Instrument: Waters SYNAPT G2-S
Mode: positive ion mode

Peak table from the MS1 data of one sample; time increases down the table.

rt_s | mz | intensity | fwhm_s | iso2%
311 | 283.164 | 1.3e3 | 17 | -
311 | 117.935 | 1.1e3 | 90 | -
311 | 236.938 | 1.1e3 | 94 | -
311 | 158.962 | 9.6e2 | 143 | -
311 | 177.055 | 8.5e2 | 48 | -
311 | 269.910 | 7.1e2 | 86 | -
311 | 207.099 | 6.6e2 | 24 | -
311 | 286.920 | 5.9e2 | 32 | -
311 | 149.908 | 3.0e2 | 25 | -
315 | 455.188 | 2.7e3 | 32 | -
315 | 567.296 | 2.5e3 | 33 | -
315 | 209.048 | 1.3e3 | 33 | -
315 | 250.900 | 1.2e3 | 81 | -
315 | 125.987 | 1.0e3 | 148 | -
315 | 141.984 | 8.7e2 | 159 | -
315 | 245.082 | 4.9e2 | 32 | -
315 | 213.923 | 3.6e2 | 44 | -
320 | 195.066 | 1.9e3 | 24 | -
320 | 149.060 | 9.3e2 | 15 | -
320 | 217.086 | 6.9e2 | 37 | -
320 | 141.071 | 6.0e2 | 17 | -
320 | 181.072 | 4.9e2 | 52 | -
323 | 637.331 | 2.1e3 | 41 | -
323 | 254.024 | 1.9e3 | 28 | -
323 | 112.956 | 1.7e3 | 131 | -
323 | 303.076 | 6.9e2 | 20 | -
323 | 138.055 | 4.2e2 | 20 | -
327 | 163.076 | 2.7e3 | 25 | -
327 | 115.054 | 2.1e3 | 17 | -
327 | 568.302 | 6.6e2 | 25 | -
327 | 229.142 | 5.6e2 | 25 | -
331 | 221.153 | 2.1e3 | 12 | -
331 | 619.304 | 1.9e3 | 26 | -
331 | 291.120 | 1.4e3 | 12 | -
331 | 100.957 | 1.2e3 | 152 | -
331 | 829.753 | 1.0e3 | 12 | -
335 | 741.395 | 2.6e3 | 33 | -
335 | 141.959 | 1.1e3 | 90 | -
340 | 345.187 | 2.2e3 | 17 | -
340 | 825.407 | 1.5e3 | 41 | -
343 | 425.141 | 2.7e3 | 44 | -
343 | 747.388 | 2.6e3 | 21 | -
343 | 425.177 | 2.5e3 | 29 | -
343 | 738.379 | 2.3e3 | 33 | -
343 | 763.382 | 2.2e3 | 29 | -
343 | 578.316 | 1.8e3 | 29 | -
343 | 775.405 | 1.7e3 | 29 | -
343 | 776.400 | 1.7e3 | 21 | -
348 | 708.379 | 2.0e3 | 30 | -
348 | 669.353 | 1.8e3 | 34 | -
348 | 802.391 | 1.7e3 | 26 | -
348 | 715.364 | 1.7e3 | 21 | -
348 | 711.358 | 1.5e3 | 29 | -
348 | 821.402 | 1.5e3 | 34 | -
348 | 718.351 | 1.3e3 | 21 | -
352 | 753.371 | 2.1e3 | 25 | -
352 | 744.402 | 1.8e3 | 25 | -
352 | 731.366 | 1.5e3 | 21 | -
352 | 215.140 | 1.3e3 | 33 | -
356 | 827.408 | 2.0e3 | 33 | -
356 | 734.386 | 1.2e3 | 33 | -
361 | 221.154 | 2.6e3 | 63 | -
361 | 166.086 | 1.7e3 | 33 | -
364 | 203.143 | 2.2e3 | 73 | -
364 | 147.079 | 1.8e3 | 42 | -
369 | 219.138 | 2.4e3 | 59 | -
369 | 837.430 | 1.6e3 | 21 | -
369 | 153.069 | 1.2e3 | 64 | -
373 | 381.189 | 2.4e3 | 33 | -
373 | 429.173 | 2.3e3 | 26 | -
373 | 135.081 | 1.5e3 | 74 | -
378 | 165.070 | 2.6e3 | 43 | -
378 | 167.107 | 2.5e3 | 21 | -
378 | 225.164 | 2.3e3 | 35 | -
378 | 167.085 | 2.3e3 | 16 | -
378 | 227.143 | 1.6e3 | 42 | -
382 | 143.086 | 2.5e3 | 47 | -
382 | 129.069 | 2.4e3 | 71 | -
382 | 325.198 | 2.4e3 | 21 | -
382 | 211.148 | 2.4e3 | 43 | -
382 | 310.141 | 2.3e3 | 35 | -
382 | 172.976 | 2.0e3 | 76 | -
382 | 309.166 | 1.4e3 | 17 | -
385 | 165.055 | 2.5e3 | 38 | -
385 | 427.193 | 2.4e3 | 52 | -
385 | 130.050 | 2.0e3 | 33 | -
385 | 441.172 | 1.8e3 | 38 | -
385 | 377.193 | 9.4e2 | 45 | -
390 | 273.185 | 2.5e3 | 21 | -
390 | 201.164 | 2.5e3 | 67 | -
390 | 265.141 | 2.4e3 | 50 | -
390 | 237.184 | 2.1e3 | 50 | -
390 | 411.233 | 2.0e3 | 21 | -
390 | 319.152 | 1.9e3 | 42 | -
390 | 163.112 | 1.8e3 | 59 | -
390 | 337.162 | 1.6e3 | 38 | -
390 | 241.195 | 1.5e3 | 55 | -
390 | 291.194 | 1.4e3 | 55 | -
390 | 307.151 | 1.4e3 | 34 | -
390 | 259.168 | 1.1e3 | 41 | -
